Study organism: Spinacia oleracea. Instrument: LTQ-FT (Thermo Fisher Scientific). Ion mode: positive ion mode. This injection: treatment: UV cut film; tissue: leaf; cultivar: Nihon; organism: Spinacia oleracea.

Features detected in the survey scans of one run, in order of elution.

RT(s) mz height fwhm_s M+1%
965 236.184 1.6e4 39 -
969 612.230 1.3e4 8 -
971 425.290 1.1e4 21 -
971 394.913 1.1e4 41 -
971 502.615 9.7e3 31 -
973 614.299 1.5e4 12 -
973 552.869 1.4e4 22 -
973 502.608 1.0e4 37 -
973 308.001 9.6e3 17 -
973 1105.719 9.3e3 21 -
973 368.583 7.9e3 53 -
975 236.184 1.6e4 17 -
975 691.106 1.2e4 12 -
975 460.091 8.3e3 8 -
979 691.073 1.6e4 17 -
979 460.720 9.0e3 33 -
981 1105.693 9.0e3 55 -
981 298.186 8.4e3 8 -
983 691.092 1.5e4 10 -
983 614.306 1.5e4 10 -
983 541.485 1.1e4 12 -
983 921.447 1.0e4 10 -
983 394.918 9.6e3 8 -
983 425.292 9.1e3 19 -
983 460.731 8.8e3 19 -
983 502.618 8.6e3 23 -
984 552.878 1.3e4 10 -
984 541.685 9.8e3 10 -
984 368.587 8.3e3 35 -
986 789.801 1.3e4 41 -
988 518.877 9.2e3 10 -
990 540.948 2.3e4 177 -
990 518.676 1.0e4 8 -
992 921.427 8.6e3 21 -
994 536.198 1.0e4 8 -
994 610.213 7.8e3 57 -
994 459.209 7.7e3 8 -
996 717.754 2.4e4 8 44
996 717.504 1.8e4 10 89
996 789.785 1.3e4 14 -
996 502.591 1.1e4 21 -
996 460.711 1.0e4 21 -
996 309.998 9.4e3 47 -
996 921.408 9.4e3 12 -
996 551.353 9.2e3 21 -
1000 229.155 9.3e3 14 -
1006 789.764 1.1e4 15 -
1006 460.701 8.5e3 13 -
1006 266.233 8.1e3 19 -
1008 780.287 9.8e3 8 -
1010 342.176 1.2e4 8 -
1010 325.150 1.2e4 10 -
1012 236.184 1.7e4 34 -
1014 336.817 2.4e4 11 46
1014 552.840 1.4e4 22 -
1014 594.242 1.3e4 7 -
1014 394.888 9.6e3 30 -
1014 1120.732 8.2e3 67 -
1014 249.206 7.4e3 22 -
1015 805.352 2.0e4 7 105
1015 691.048 2.0e4 17 -
1015 614.268 1.9e4 26 -
1015 609.065 1.4e4 5 -
1015 502.584 1.2e4 18 -
1015 394.891 1.2e4 24 -
1015 460.704 1.1e4 14 -
1015 608.814 9.4e3 7 -
1015 425.264 7.7e3 18 -
1017 805.187 1.5e4 9 147
1017 518.738 1.3e4 10 56
1017 1382.061 1.1e4 30 -
1017 425.267 1.0e4 16 -
1017 312.156 9.1e3 10 -
1017 308.001 8.2e3 34 -
1017 504.722 7.6e3 7 -
1019 786.166 2.2e4 11 -
1019 552.849 1.6e4 38 -
1019 393.586 1.0e4 9 -
1019 346.828 8.3e3 10 -
1019 699.744 8.2e3 7 -
1019 699.995 8.0e3 14 -
1020 691.058 1.9e4 26 -
1020 614.275 1.9e4 16 -
1020 541.282 1.2e4 62 -
1020 502.592 1.2e4 20 -
1022 509.174 1.5e4 9 -
1022 812.419 9.5e3 53 -
1024 413.142 2.2e4 7 -
1028 802.521 1.3e4 10 81
1028 802.688 1.1e4 10 -
1028 460.715 9.8e3 11 -
1030 803.020 7.6e3 15 -
1034 614.295 1.5e4 11 -
1034 1105.707 8.4e3 8 -
1035 385.186 2.9e4 7 -
1035 921.425 8.4e3 13 -
1035 249.206 7.7e3 30 -
1037 509.174 1.6e4 7 -
1037 349.489 1.1e4 9 -
1041 819.220 2.6e4 8 -
1041 339.129 1.2e4 8 -
1043 236.184 1.7e4 31 -
1045 789.776 2.0e4 41 -
1045 1105.675 1.4e4 30 -
1045 921.399 1.2e4 47 -
1047 540.947 2.8e4 29 -
1047 614.282 2.6e4 9 -
1047 691.062 2.4e4 15 -
1047 552.855 2.1e4 11 -
1047 657.145 1.8e4 15 -
1047 502.596 1.5e4 8 -
1047 425.275 1.5e4 18 -
1047 460.714 1.4e4 9 -
1047 657.345 1.2e4 7 -
1047 359.737 8.3e3 9 -
1049 547.288 2.6e4 9 126
1049 447.190 2.5e4 7 -
1049 691.085 2.2e4 31 -
1049 547.787 2.1e4 13 -
1049 614.301 2.1e4 24 -
1049 552.871 1.9e4 24 -
1049 656.544 1.8e4 11 52
1049 780.287 1.7e4 9 -
1049 502.611 1.5e4 18 -
1049 394.910 1.4e4 26 -
1049 425.287 1.3e4 26 -
1049 308.471 1.1e4 7 -
1050 789.804 1.8e4 11 -
1050 352.139 1.6e4 11 -
1050 460.722 1.2e4 27 -
1050 368.581 8.6e3 15 -
1052 614.293 1.8e4 18 -
1054 1062.470 2.8e4 7 83
1054 708.650 2.7e4 7 -
1054 605.283 1.9e4 9 31
1054 521.203 9.5e3 12 -
1056 691.049 1.8e4 14 -
1056 614.272 1.8e4 10 -
1056 425.266 1.2e4 9 -
1056 905.358 9.2e3 7 -
1057 246.124 2.7e4 5 -
1057 1105.691 1.1e4 28 -
1057 394.890 1.1e4 14 -
1057 1382.097 1.1e4 28 -
1057 460.706 8.7e3 24 -
1057 425.290 7.6e3 23 -
1059 593.199 2.0e4 9 -
1059 789.764 1.6e4 11 -
1059 502.581 1.2e4 7 -
1059 921.387 1.2e4 12 -
1061 691.062 2.4e4 20 -
1061 552.852 2.1e4 18 -
1061 789.779 1.9e4 20 -
1061 633.500 1.8e4 9 -
1061 502.593 1.5e4 17 -
1061 460.715 1.5e4 11 -
1061 921.403 1.4e4 24 -
1061 633.299 1.3e4 9 -
1061 368.571 1.1e4 10 -
1061 269.802 9.8e3 17 -
1061 539.599 9.2e3 26 -
1061 539.595 8.8e3 29 -
1061 179.869 7.6e3 15 -
1062 614.283 2.3e4 20 -
1062 389.108 1.9e4 9 -
1062 552.861 1.6e4 44 -
1062 394.903 1.2e4 11 -
1062 502.601 1.1e4 48 -
1062 381.036 9.3e3 128 -
1062 707.352 8.6e3 5 -
1062 368.576 7.8e3 18 -
1062 269.798 7.5e3 18 -
1064 308.001 7.5e3 28 -
1066 350.117 2.1e4 166 -
1066 503.215 1.9e4 8 -
1068 656.350 7.4e3 10 -
1070 386.203 1.7e4 8 -
1070 691.052 1.6e4 10 -
1070 460.709 8.0e3 15 -
1072 425.268 9.0e3 21 -
1074 540.948 2.4e4 65 -
1074 691.072 2.1e4 43 -
1074 614.287 1.6e4 21 -
1074 789.792 1.5e4 30 -
1074 394.904 1.0e4 25 -
1074 551.854 7.4e3 91 -
1076 1095.279 1.8e4 12 -
1076 1095.679 1.7e4 6 -
1076 473.202 1.4e4 8 -
1076 1095.478 1.3e4 10 -
1076 1095.877 9.8e3 8 -
1078 1095.078 1.2e4 8 -
1078 614.312 1.0e4 10 -
1078 789.819 9.3e3 16 -
1078 266.233 7.7e3 26 -
1080 550.178 1.2e4 10 -
1080 460.721 8.8e3 12 -
1082 791.044 2.3e4 8 138
1084 1135.324 1.2e4 10 -
1084 642.223 1.0e4 10 -
1087 614.262 1.3e4 12 -
1089 1105.666 9.1e3 14 -
1089 685.305 8.7e3 8 -
1091 308.001 7.7e3 18 -
1091 460.702 7.4e3 21 -
1093 350.117 2.1e4 53 -
1095 236.184 1.8e4 62 -
1095 1123.680 1.3e4 63 66
1095 691.069 1.3e4 10 -
1099 945.355 2.2e4 8 133
1099 691.030 1.9e4 10 -
1099 614.252 1.8e4 10 -
1099 552.829 1.7e4 18 -
1099 502.573 1.2e4 18 -
1099 425.256 1.2e4 14 -
1099 460.693 1.0e4 14 -
1099 368.558 7.7e3 20 -
1101 1054.387 1.6e4 8 -
1101 268.082 1.4e4 10 -
1103 457.113 2.6e4 10 -
1103 674.342 1.3e4 8 -
1103 502.591 1.0e4 8 -
1103 425.273 9.7e3 35 -
1105 551.353 1.3e4 14 -
1109 963.697 2.7e4 9 -
1109 379.039 2.5e4 340 -
1109 440.149 2.2e4 8 -
1111 818.272 1.4e4 9 -
1111 591.172 1.4e4 13 -
1113 394.890 2.2e4 12 -
1113 921.392 2.1e4 17 -
1113 368.565 1.5e4 11 -
1113 425.261 1.4e4 10 -
1113 552.829 1.3e4 10 -
1113 368.561 9.9e3 9 -
1114 502.594 2.7e4 10 -
1114 359.740 1.7e4 9 -
1114 269.797 1.5e4 8 -
1114 1097.686 1.3e4 8 -
1114 298.109 1.3e4 13 -
1114 215.839 1.2e4 18 -
1114 325.210 9.7e3 16 -
1114 327.691 9.2e3 8 -
1116 460.712 2.2e4 16 -
1116 502.579 1.5e4 25 -
1116 460.703 1.2e4 16 -
1116 215.841 1.0e4 12 -
1116 309.998 9.9e3 96 -
1117 614.306 2.9e4 13 -
1117 552.874 2.6e4 8 -
1117 789.809 2.5e4 16 -
1117 469.354 8.9e3 40 -
1117 249.206 8.8e3 49 -
1119 573.314 2.5e4 11 -
1119 608.207 1.7e4 15 -
1119 801.247 1.2e4 13 -
1119 804.293 1.2e4 18 -
1122 502.604 2.8e4 12 -
1124 394.885 2.7e4 8 -
1124 269.802 2.7e4 7 -
1124 359.733 2.7e4 8 -
1124 539.608 2.6e4 14 -
1124 539.585 2.5e4 10 -
1124 394.901 2.3e4 10 -
1124 269.800 2.3e4 10 -
1124 215.843 2.3e4 10 -
1124 215.842 2.2e4 11 -
1124 269.804 2.1e4 10 -
1124 539.599 2.1e4 18 -
1124 368.566 2.0e4 14 -
1124 1048.565 1.9e4 5 249
1124 179.868 1.7e4 20 -
1124 368.560 1.6e4 5 -
1124 154.172 1.5e4 9 -
1124 359.729 1.5e4 8 -
1124 154.173 1.5e4 16 -
1124 179.869 1.4e4 9 -
1124 179.867 1.4e4 15 -
1124 368.575 1.4e4 10 -
1124 327.692 1.3e4 9 -
1124 800.022 1.2e4 7 -
1124 800.271 1.2e4 7 -
1124 699.610 1.1e4 7 -
1124 359.753 1.1e4 15 -
1124 223.486 1.0e4 12 -
1124 325.213 9.1e3 13 -
1124 1049.142 8.8e3 7 -
1124 811.389 8.7e3 18 -
1124 1049.166 8.7e3 9 -
1124 368.552 8.3e3 29 -
1126 425.278 2.1e4 7 -
1126 460.717 1.8e4 9 -
1126 539.591 1.6e4 20 -
1126 812.420 1.1e4 80 -
1126 1048.798 1.1e4 9 -
1126 345.531 8.3e3 13 -
1127 691.034 2.6e4 14 -
1127 565.251 2.2e4 7 -
1127 1382.037 1.8e4 12 -
1129 1087.399 1.8e4 5 -
1129 406.165 1.7e4 29 -
1129 657.215 1.6e4 7 -
1129 1087.728 1.2e4 5 -
1129 327.108 9.8e3 7 -
1129 308.001 9.2e3 44 -
1133 611.288 1.8e4 398 -
1134 1118.726 2.9e4 25 71
1134 691.025 1.1e4 7 -
1136 626.214 1.5e4 9 -
1138 921.382 1.2e4 27 -
1138 782.057 1.0e4 6 -
1138 368.562 8.4e3 17 -
1138 1124.685 8.3e3 20 -
1140 648.254 2.7e4 9 -
1140 471.187 2.1e4 11 -
1140 631.228 1.9e4 9 -
1140 381.036 9.5e3 71 -
1143 540.948 2.3e4 34 -
1143 236.184 2.0e4 11 -
1143 1123.681 1.2e4 20 -
1143 460.704 9.5e3 15 -
1147 691.033 2.1e4 9 -
1147 614.857 1.9e4 7 -
1147 951.263 1.7e4 9 51
1147 394.889 9.6e3 20 -
1149 598.324 1.3e4 7 -
1149 698.211 1.0e4 11 -
1151 1382.011 2.3e4 16 -
1151 1148.762 2.1e4 7 -
1151 541.282 1.5e4 29 -
1151 698.043 1.4e4 9 -
1151 308.001 1.1e4 11 -
1151 266.233 7.5e3 16 -
1153 394.880 2.4e4 16 -
1153 425.254 2.4e4 9 -
1153 782.794 2.1e4 7 -
1153 697.877 1.9e4 9 -
1153 783.044 1.9e4 9 -
1153 539.598 1.7e4 12 -
1153 359.732 1.6e4 12 -
1153 539.585 1.5e4 9 -
1153 359.738 1.5e4 10 -
1153 215.841 1.5e4 10 -
1153 179.868 1.3e4 10 -
1153 215.843 1.2e4 10 -
1153 394.893 1.1e4 24 -
1153 1043.609 1.1e4 11 121
1153 179.869 9.4e3 10 -
1153 134.902 9.4e3 10 -
1153 460.677 8.2e3 9 -
1153 154.173 7.6e3 12 -
1154 552.849 2.8e4 13 -
1154 594.697 2.1e4 9 -
1154 502.591 2.1e4 13 -
1154 1105.409 1.9e4 7 -
1154 425.273 1.8e4 14 -
1154 1105.739 1.4e4 7 -
1154 1097.694 9.4e3 17 -
1154 154.173 8.4e3 11 -
1156 1231.808 2.0e4 7 -
1156 1097.302 1.9e4 7 -
1156 751.247 1.9e4 7 -
1156 425.283 9.0e3 16 -
1160 420.187 2.9e4 8 -
1160 236.184 2.0e4 23 -
1162 1127.252 2.3e4 13 44
1162 394.908 1.2e4 12 -
1162 425.288 1.0e4 10 -
1162 502.606 9.2e3 16 -
1162 610.213 8.0e3 29 -
1162 995.269 7.9e3 10 -
1164 695.277 2.1e4 8 -
1164 374.145 2.1e4 10 -
1164 712.304 1.7e4 8 -
1164 614.303 1.5e4 14 -
1164 552.870 1.4e4 12 -
1164 1382.112 1.3e4 10 -
1164 1139.657 1.3e4 25 -
1164 502.612 9.1e3 10 -
1166 614.291 1.8e4 19 -
1166 425.202 1.5e4 10 -
1166 552.862 1.5e4 14 -
1166 1123.682 1.3e4 23 72
1166 394.904 1.1e4 18 -
1166 460.720 9.7e3 18 -
1166 368.578 7.5e3 14 -
1168 540.948 2.8e4 21 -
1168 1024.384 2.4e4 6 110
1168 502.601 1.1e4 14 -
1168 425.280 1.0e4 14 -
1168 308.001 1.0e4 21 -
1170 521.203 2.3e4 10 -
1170 458.166 2.2e4 10 -
1170 249.206 8.9e3 23 -
1172 1157.323 1.3e4 6 -
1172 1006.712 1.2e4 8 107
1172 670.367 1.1e4 8 -
1174 439.181 3.0e4 7 -
1174 350.117 2.2e4 54 -
1174 732.473 2.0e4 17 -
